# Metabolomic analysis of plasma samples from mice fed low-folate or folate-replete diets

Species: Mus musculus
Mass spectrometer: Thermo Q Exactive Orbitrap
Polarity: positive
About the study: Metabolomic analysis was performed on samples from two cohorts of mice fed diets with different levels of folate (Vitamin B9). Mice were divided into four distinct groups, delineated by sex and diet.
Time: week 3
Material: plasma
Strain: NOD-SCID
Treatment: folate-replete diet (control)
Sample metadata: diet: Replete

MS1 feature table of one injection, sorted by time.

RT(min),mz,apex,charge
6.79,186.113,7.8e4,-
6.79,101.071,7.8e4,-
6.79,520.340,7.8e4,-
6.81,313.176,2.8e5,-
6.81,369.008,2.5e5,-
6.81,193.095,2.2e5,-
6.81,136.043,2.1e5,-
6.81,285.079,1.9e5,-
6.81,167.082,1.7e5,-
6.81,364.053,1.4e5,-
6.81,224.113,1.4e5,-
6.81,161.092,1.3e5,-
6.81,148.060,1.3e5,-
6.81,212.897,1.2e5,-
6.81,290.160,1.1e5,-
6.81,327.116,1.0e5,-
6.81,136.076,9.4e4,-
6.81,96.064,8.8e4,-
6.81,213.160,8.5e4,-
6.83,139.055,9.1e5,-
6.83,212.103,6.5e5,-
6.83,290.035,1.9e5,-
6.83,170.970,1.9e5,-
6.83,322.187,1.2e5,-
6.83,140.082,1.2e5,-
6.83,249.185,1.0e5,-
6.83,126.091,9.9e4,-
6.83,256.129,9.7e4,-
6.83,307.005,9.6e4,-
6.83,251.000,9.3e4,-
6.83,161.096,8.5e4,-
6.85,286.076,8.0e5,-
6.85,172.116,4.4e5,1
6.85,186.160,2.1e5,-
6.85,332.929,1.6e5,-
6.85,384.149,1.4e5,-
6.85,358.115,1.1e5,-
6.85,137.096,1.1e5,-
6.85,246.095,1.0e5,-
6.85,147.076,9.8e4,-
6.85,815.691,8.0e4,-
6.85,303.124,7.4e4,-
6.86,118.123,8.3e5,-
6.86,291.031,8.1e5,-
6.86,367.149,7.9e5,1
6.86,354.156,5.3e5,-
6.86,114.055,4.2e5,-
6.86,359.112,3.8e5,-
6.86,134.081,3.7e5,-
6.86,212.175,3.4e5,-
6.86,286.153,2.2e5,-
6.86,217.068,2.1e5,-
6.86,227.064,1.9e5,-
6.86,353.160,1.5e5,-
6.86,156.138,1.0e5,-
6.86,131.082,9.5e4,-
6.86,151.087,7.8e4,-
6.88,241.998,5.3e5,-
6.88,113.107,3.8e5,-
6.88,212.179,2.6e5,-
6.88,389.131,2.1e5,-
6.88,243.997,2.0e5,-
6.88,125.107,2.0e5,-
6.88,261.121,1.9e5,-
6.88,142.098,1.4e5,-
6.88,339.015,1.4e5,-
6.88,113.060,1.1e5,-
6.88,211.169,9.2e4,-
6.88,371.315,8.3e4,-
6.90,201.087,5.7e5,-
6.90,86.060,3.3e5,-
6.90,93.045,2.2e5,-
6.90,772.583,7.8e4,-
6.90,124.076,7.3e4,-
6.92,140.048,9.1e5,-
6.92,139.006,4.8e5,-
6.92,257.149,2.9e5,-
6.92,290.269,2.0e5,-
6.92,180.077,1.7e5,-
6.92,139.068,1.3e5,-
6.92,393.290,1.2e5,-
6.92,114.066,9.3e4,-
6.92,97.040,9.2e4,-
6.92,183.102,7.2e4,-
6.94,188.128,7.3e5,-
6.94,302.121,5.3e5,-
6.94,218.114,3.2e5,-
6.94,330.931,2.0e5,-
6.94,139.040,1.5e5,-
6.94,212.128,1.4e5,-
6.94,236.916,1.4e5,-
6.94,447.347,1.3e5,-
6.94,234.918,1.2e5,-
6.94,190.098,1.2e5,-
6.94,195.088,1.0e5,-
6.94,139.086,8.8e4,-
6.94,119.126,8.4e4,-
6.94,205.118,8.1e4,-
6.96,159.076,3.6e5,-
6.96,405.199,3.1e5,-
